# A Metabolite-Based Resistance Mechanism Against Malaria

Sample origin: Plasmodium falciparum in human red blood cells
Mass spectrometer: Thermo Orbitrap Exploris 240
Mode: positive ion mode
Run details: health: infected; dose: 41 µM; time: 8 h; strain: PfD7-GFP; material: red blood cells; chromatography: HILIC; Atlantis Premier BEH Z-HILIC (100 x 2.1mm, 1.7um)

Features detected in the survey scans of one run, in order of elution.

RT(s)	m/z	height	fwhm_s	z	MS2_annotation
235	74.0963	9.6e5	8	-
236	85.0758	7.8e5	5	-
240	85.0758	1.6e6	4	1
248	60.0443	8.3e5	12	-
253	160.1330	1.7e7	22	1	C8H18NO2+
253	161.1362	1.6e6	22	1
255	60.0443	8.1e5	11	-
266	60.0443	6.9e5	28	-
268	85.0758	1.2e6	6	-
272	90.0911	5.5e5	11	-	C4H12NO+
275	90.0911	5.9e5	8	1	C4H12NO+
279	132.1017	9.2e5	6	-
279	85.0758	7.3e5	4	-	C4H9N2+
282	166.0860	8.6e6	6	-	C9H12NO2+
282	132.1017	2.0e6	4	-
284	120.0805	1.5e6	6	-	C8H10N+
287	139.1188	7.1e5	6	-
287	86.0962	7.0e5	6	-	C5H12N+
288	120.0806	2.2e6	5	-	C8H10N+
288	205.1260	8.9e5	8	-
289	152.0564	6.3e5	6	1	C5H6N5O+
293	85.0758	2.1e6	4	-	C4H9N2+
293	98.0711	8.6e5	4	-
293	152.0564	6.9e5	8	-	C5H6N5O+
294	120.0807	2.6e6	5	-	C8H10N+
294	86.0962	1.8e6	7	-	C5H12N+
295	139.1188	2.2e6	8	-
296	120.0805	2.9e6	7	1	C8H10N+
296	190.0122	1.2e6	12	1
297	166.0860	2.4e7	18	1	C9H12NO2+
297	132.1016	2.3e7	3	-
297	172.1061	1.2e7	18	1
297	224.1277	3.1e6	19	-	C12H18NO3+
297	126.1007	1.3e6	17	1
298	152.0564	8.1e5	5	-	C5H6N5O+
298	74.0963	6.4e5	11	-
299	86.0962	2.6e6	3	-	C5H12N+
300	132.1017	2.3e7	9	-
304	139.1188	4.5e6	9	1
305	86.0962	5.0e6	7	-	C5H12N+
307	204.1226	4.3e7	25	1	Acetylcarnitine, C9H17NO4 [M+H]+
309	132.1017	4.5e7	12	1
309	86.0962	5.4e6	8	1	C5H12N+
310	133.1050	3.0e6	18	1
312	92.1100	5.5e5	6	-
313	747.2698	8.9e5	16	1
317	85.0758	1.4e6	4	-	C4H9N2+
320	262.1644	4.7e6	18	1	CAR 5:0;O, C12H23NO5 [M+H]+
320	172.1329	7.3e5	24	1
320	74.0963	6.6e5	12	-
322	144.1016	3.7e6	4	-	C7H14NO2+
327	292.1320	8.6e5	21	1
328	85.0758	1.1e6	4	-	C4H9N2+
329	132.1017	2.0e7	4	-
329	98.0710	9.9e5	4	-
334	132.1017	3.7e7	9	1
336	139.1188	5.4e6	7	-
336	86.0962	5.2e6	6	-	C5H12N+
336	202.1546	1.1e6	9	-
336	92.1100	6.3e5	11	-
338	747.2698	6.6e5	21	1
339	221.0917	3.7e6	15	1
340	144.1016	5.3e7	15	-	C7H14NO2+
340	132.1016	4.1e7	6	1
340	86.0962	6.3e6	4	1	C5H12N+
340	202.1546	1.3e6	12	-
341	132.1017	2.7e7	6	-
342	265.1113	1.3e7	12	1	Thiamine, C12H17N4OS [M]+
342	86.0962	4.0e6	5	-	C5H12N+
342	287.1960	1.3e6	11	1
342	360.1983	1.2e6	16	1
342	447.2553	9.2e5	11	1
343	182.0574	1.0e6	8	-
345	144.1016	5.8e7	6	1
346	145.1049	4.4e6	20	1
346	188.1390	5.6e5	6	1
347	74.0962	8.3e5	10	-
348	176.1277	2.0e6	9	1	C8H18NO3+
351	118.0860	1.5e7	4	1
353	74.0962	9.4e5	6	-
354	118.0860	5.8e7	6	-
355	205.0967	3.0e6	12	1	Tryptophan, C11H12N2O2 [M+H]+
355	188.0702	1.7e6	11	-
356	146.0920	7.9e5	9	-
356	520.2501	7.1e5	11	1
357	354.1167	9.1e6	32	1
357	74.0962	8.2e5	4	-
357	186.1120	5.9e5	11	-
358	338.1428	3.3e6	29	-	C12H21N5NaO5+
359	118.0860	8.4e7	13	-
360	188.0702	1.0e6	4	-
362	176.1389	1.7e6	20	-	C7H18N3O2+
363	229.1542	7.3e6	24	1	C11H21N2O3+
364	316.1608	2.1e7	17	1	C12H22N5O5+
364	235.1647	2.1e6	15	1
364	299.1343	1.8e6	16	1	C12H19N4O5+
364	146.0921	1.2e6	10	1
365	653.2962	1.5e6	13	1	C24H42N10NaO10+
365	361.2186	1.2e6	19	-	C14H29N6O5+
365	669.2701	1.1e6	15	1
366	118.0860	7.5e7	10	1
367	156.0718	7.3e5	4	-
367	162.1234	1.1e6	5	1
367	156.0418	6.8e5	14	-
368	118.0861	9.1e7	6	1
371	111.0914	7.1e5	14	-	C6H11N2+
371	162.1234	6.5e5	6	-
374	188.1277	5.0e6	8	1	C9H18NO3+
374	179.0044	6.6e5	5	1
375	74.0962	1.5e6	20	-
377	248.1488	1.1e6	7	1	CAR 4:0;O, C11H21NO5 [M+H]+
378	150.0580	3.0e6	12	-	Methionine, C5H11NO2S [M+H]+
378	156.0718	2.0e6	12	-
380	176.1278	3.0e6	10	1	C8H18NO3+
381	138.0547	7.1e5	9	1	C7H8NO2+
385	146.1173	3.1e7	6	1	C7H16NO2+
385	147.1205	2.3e6	9	1
387	111.0914	8.4e5	12	-	C6H11N2+
388	74.0962	2.2e6	13	-
390	185.9830	5.8e5	19	-
391	74.0963	2.1e6	4	-
395	118.0860	9.5e5	9	-
397	146.0921	1.5e6	6	1	C5H12N3O2+
397	111.0914	9.9e5	11	-	C6H11N2+
398	74.0963	2.9e6	4	1
403	74.0963	3.0e6	18	-
404	241.1542	1.3e7	40	1	C12H21N2O3+
404	176.1278	1.2e7	6	1	C8H18NO3+
404	118.0860	2.4e6	3	-
404	177.1311	1.0e6	6	1
406	72.0806	1.3e6	5	-
407	123.1027	1.2e6	5	-
409	130.0860	1.7e6	6	-
410	118.0861	8.2e6	4	1
410	72.0806	2.1e6	4	-
412	118.0860	1.9e7	8	1
412	160.0965	6.0e6	7	-
412	202.0529	2.0e6	11	1	C8H12NO3S+
412	272.1059	6.8e5	15	1	C11H18N3O3S+
412	185.9830	6.8e5	11	1
415	72.0806	3.1e6	6	1
415	119.0893	1.1e6	8	1
415	111.0914	8.5e5	10	-	C6H11N2+
415	76.0940	6.6e5	9	-
416	130.0860	3.7e6	4	-
416	123.1028	3.2e6	8	-
417	116.0703	6.6e5	3	-
418	198.0523	6.1e5	12	1
419	160.0965	1.2e7	9	1
420	203.1386	2.5e7	6	1
420	204.1419	2.4e6	6	1
421	241.1542	1.2e7	45	-	C12H21N2O3+
421	74.0962	4.2e6	10	-
421	121.0871	2.2e6	4	-
421	111.0914	1.1e6	7	-	C6H11N2+
423	116.0703	1.9e7	4	1
423	70.0650	1.2e6	4	-
424	117.0736	1.8e6	8	-
425	121.0871	7.1e6	5	-
426	174.1121	4.2e6	10	1	C8H16NO3+
426	74.0962	3.6e6	4	-
427	121.0871	8.1e6	5	-
428	116.0704	3.6e7	4	1
429	116.0704	3.9e7	5	1
429	121.0871	9.8e6	5	-
429	70.0650	2.3e6	6	1
437	74.0963	5.1e6	7	-
438	146.1173	5.6e5	7	1	C7H16NO2+
439	74.0963	4.9e6	4	-
442	162.1122	1.4e7	8	1	C7H16NO3+
442	74.0963	5.8e6	9	1
442	111.0914	1.2e6	17	1	C6H11N2+
442	163.1155	1.1e6	8	1
442	255.0971	8.9e5	7	1	Nicotinamide riboside, C11H15N2O5 [M]+
442	144.1016	7.6e5	5	1	C7H14NO2+
443	86.9084	6.1e5	4	-
445	84.9110	1.9e6	5	-
446	74.0963	5.4e6	4	1
447	84.9110	2.0e6	6	-
447	86.9084	8.1e5	7	-
450	162.1122	3.1e7	4	1	C7H16NO3+
450	229.1543	2.7e7	5	1
450	267.1101	9.4e5	5	1
451	200.0680	3.0e6	4	1
452	122.9243	2.6e6	3	-
453	182.0808	1.7e6	7	1	C9H12NO3+
453	79.9895	9.6e5	4	-
453	279.1100	8.9e5	6	1
453	188.1009	5.9e5	7	-
455	124.9223	1.6e6	5	-
458	262.1280	1.9e6	5	1	CAR 4:1;O2, C11H19NO6 [M+H]+
461	192.1226	6.3e5	5	1
463	122.9243	3.5e7	7	-
463	104.0704	1.9e6	4	1	gamma-Aminobutyric acid, C4H9NO2 [M+H]+
463	261.1440	1.3e6	5	1	gamma-Glutamylleucine, C11H20N2O5 [M+H]+
464	176.1278	1.7e6	5	1	C8H18NO3+
464	712.6506	1.4e6	9	1
464	794.6136	1.1e6	9	1
465	290.8467	4.4e7	10	1
465	122.9244	2.7e7	5	1
465	206.8855	2.1e7	11	1
465	458.7691	1.0e7	10	1
465	542.7302	7.1e6	9	1
465	374.8078	6.4e6	10	1
465	626.6913	3.4e6	9	1
465	79.9895	2.4e6	13	1
465	710.6524	2.0e6	9	-
465	294.8428	1.5e6	10	-
465	462.7649	7.8e5	9	1
465	546.7260	7.6e5	9	-
466	131.1176	8.6e6	4	1	1-Piperazineethanol, C6H14N2O [M+H]+
472	111.0914	1.0e6	6	-
473	203.2226	1.2e6	29	1	Spermine, C10H26N4 [M+H]+
474	74.0963	5.2e6	8	-
474	162.1122	1.5e6	8	1	C7H16NO3+
474	146.1649	1.1e6	23	1	spermidine, C7H19N3 [M+H]+
476	144.1016	9.8e5	9	1	C7H14NO2+
479	229.1543	1.1e6	14	1
479	111.0914	1.1e6	6	-
482	192.1227	2.1e6	7	1	C8H18NO4+
485	74.0963	6.5e6	13	-
488	241.1543	8.7e5	30	1	C12H21N2O3+
489	111.0915	1.1e6	12	-	C6H11N2+
490	74.0963	6.4e6	5	-
494	176.1278	3.9e6	7	1	C8H18NO3+
495	146.1649	7.9e5	5	-	spermidine, C7H19N3 [M+H]+
496	74.0963	7.7e6	7	1
496	111.0914	1.2e6	6	-	C6H11N2+
497	261.1441	1.3e6	12	1	gamma-Glutamylleucine, C11H20N2O5 [M+H]+
501	713.0656	1.6e6	7	1
501	711.0686	1.3e6	7	1
501	717.0596	6.6e5	7	1
501	709.0715	6.5e5	7	1
506	74.0962	4.6e6	3	-
506	90.9761	6.3e5	4	-
506	74.0963	6.0e6	7	-
506	314.7788	1.0e6	4	-
506	111.0914	1.0e6	4	-	C6H11N2+
506	316.7758	6.8e5	4	-
506	312.7817	6.5e5	4	-
507	196.8647	9.0e5	5	-
507	198.8617	8.6e5	5	-
507	148.9349	7.9e5	7	-
507	324.8075	7.4e5	4	-
507	392.7949	5.9e5	4	-
507	322.8104	5.7e5	4	-
508	64.0156	1.7e7	5	1
508	80.9476	1.6e7	5	-
508	158.9637	9.1e6	3	-
508	82.9447	5.3e6	6	-
508	206.8935	2.3e6	5	-
508	342.8680	2.1e6	6	-
508	208.8905	1.5e6	5	-
508	274.8808	1.1e6	5	-
508	400.8266	1.0e6	4	-
508	402.8236	9.6e5	4	-
508	276.8778	8.4e5	5	-
508	332.8393	7.8e5	4	-
508	334.8363	7.6e5	4	-
508	468.8139	7.3e5	5	-
508	470.8109	6.7e5	5	-
508	538.7981	5.6e5	5	-
509	90.9764	3.4e7	4	1
509	216.9223	2.0e7	6	1
509	410.8554	2.0e6	5	-
509	344.8651	1.5e6	5	1
509	478.8426	1.4e6	5	1
509	412.8524	1.3e6	5	1
509	546.8299	1.1e6	6	1
510	90.9764	3.7e7	5	1
510	64.0156	1.9e7	5	1
510	352.8969	6.9e6	6	1
510	420.8842	5.7e6	6	1
510	488.8715	3.8e6	6	1
510	284.9096	3.6e6	6	1
510	692.8332	1.1e6	6	1
510	614.8170	7.6e5	6	1
510	682.8044	6.3e5	6	1
511	226.9511	8.4e7	6	1
511	158.9638	1.7e7	5	1
511	362.9257	1.6e7	6	1
511	294.9383	1.3e7	6	1
511	430.9129	1.2e7	6	1
511	498.9003	7.1e6	6	1
511	566.8874	4.4e6	6	1
511	556.8586	2.4e6	6	1
511	624.8459	1.7e6	6	1
511	760.8204	7.3e5	6	1
512	90.9764	3.8e7	4	1
512	634.8747	2.5e6	6	1
512	702.8620	1.5e6	7	1
512	770.8492	8.5e5	7	1
513	64.0157	1.4e7	3	-
515	64.0156	8.5e6	5	-
517	203.2226	6.5e5	28	1	Spermine, C10H26N4 [M+H]+
519	146.1649	6.4e5	11	1	spermidine, C7H19N3 [M+H]+
520	74.0962	8.5e6	5	-
520	111.0914	1.3e6	8	1	C6H11N2+
521	74.0963	8.9e6	5	-
523	74.0963	8.8e6	4	-
524	261.1440	2.6e6	6	1	gamma-Glutamylleucine, C11H20N2O5 [M+H]+
527	74.0963	1.0e7	6	-
528	132.0652	9.5e5	4	-
529	111.0914	1.3e6	16	-	C6H11N2+
530	74.0963	9.3e6	4	-
530	132.0764	1.5e6	3	-
531	74.0963	9.5e6	10	-
533	261.1440	2.9e6	6	1
535	132.0656	2.7e6	9	1
536	262.1281	1.1e6	6	1
540	74.0962	8.2e6	4	-
541	133.0797	2.0e6	12	1
541	176.0402	5.7e5	14	1
542	74.0962	8.9e6	4	-
542	263.1457	5.1e6	9	1	C8H19N6O4+
542	154.0584	3.3e6	13	1
542	170.0323	3.2e6	13	1
542	285.1276	1.8e6	9	1
542	90.0547	1.4e6	8	-	C3H8NO2+
542	416.1968	1.2e6	7	1
543	132.0765	4.4e7	13	1
544	90.0547	1.7e6	5	1	C3H8NO2+
545	111.0914	1.1e6	7	-	C6H11N2+
546	74.0963	9.8e6	6	-
546	263.0822	7.2e5	13	1	C8H20KN2O3S+
549	74.0963	9.9e6	4	-
552	74.0963	1.0e7	4	1
552	120.0653	1.2e6	7	1	C4H10NO3+
553	111.0914	1.1e6	7	-	C6H11N2+
554	120.0653	1.4e6	6	1	C4H10NO3+
555	74.0963	9.8e6	8	-
556	111.0914	1.2e6	4	-	C6H11N2+
560	74.0963	1.1e7	8	-
567	74.0963	1.2e7	3	1
567	111.0915	1.2e6	15	-	C6H11N2+
568	74.0963	1.1e7	4	1
569	279.6857	1.3e6	16	2
573	74.0963	1.1e7	4	-
574	283.0694	6.2e5	5	-
575	521.1676	7.1e5	4	-
576	261.0875	2.2e7	9	1	C8H18N2O4S [M+Na]+
576	499.1857	1.4e7	9	1
576	239.0966	1.7e6	4	-
576	759.2659	6.7e5	4	1
577	737.2838	1.5e7	15	1
577	515.1595	6.7e6	15	1	C16H36KN4O8S2+
577	534.1208	2.8e6	15	-
577	533.1232	1.9e6	14	-
577	737.7852	1.1e6	5	1
577	745.2705	9.5e5	4	1
577	166.0529	8.6e5	9	-	Methionine sulfoxide, C5H11NO3S [M+H]+
577	404.1511	8.0e5	9	-
577	618.2346	7.8e5	4	2
577	285.1666	7.3e5	16	-
577	172.0668	6.2e5	7	-
579	239.0912	9.7e5	10	-
580	239.0939	1.0e6	10	-
580	530.1148	1.5e6	10	1
580	772.2198	1.3e6	13	-
580	853.3282	7.6e5	9	2
580	265.1017	5.7e5	13	-
580	740.2829	5.6e5	9	-
581	239.1056	7.1e8	11	1
581	477.2037	1.6e8	10	1	C16H37N4O8S2+
581	715.3018	2.7e7	8	1	C39H42F3N6O2S+
581	240.1052	3.9e6	10	-
581	240.1024	3.7e6	11	-
581	753.2577	3.4e6	13	1
581	834.3508	1.6e6	8	2
581	845.8430	8.8e5	7	-
581	79.4785	8.1e5	7	-
583	773.2178	7.1e5	13	1
584	239.0989	5.7e6	9	-
584	239.1202	1.2e6	8	-
584	771.2215	1.1e6	13	-
584	239.0875	7.5e5	8	-
584	242.1131	5.9e5	7	-
585	845.3417	8.0e5	11	1
585	734.2774	6.5e5	11	2
585	755.2537	6.2e5	13	-
586	535.1183	7.4e5	15	-
586	239.0907	5.7e5	3	-
586	247.1282	5.6e5	7	-	C10H19N2O5+
587	284.1633	5.4e6	17	-
587	297.1585	1.2e6	6	-
587	501.1813	1.1e6	15	-
587	737.7850	9.2e5	5	-
587	618.2344	6.3e5	4	2
588	277.0612	1.8e7	6	1
588	283.1428	5.9e6	7	1
588	263.0831	9.8e5	7	-
588	759.2657	6.7e5	4	-
593	220.1052	4.4e6	6	1
593	111.0914	1.1e6	8	-	C6H11N2+
593	236.0792	2.9e6	7	1
594	74.0962	1.2e7	5	-
594	147.0761	7.8e6	3	-	Glutamine, C5H10N2O3 [M+H]+
595	198.1233	1.5e7	11	1
595	130.0496	2.2e6	4	1
595	199.1266	1.4e6	11	1
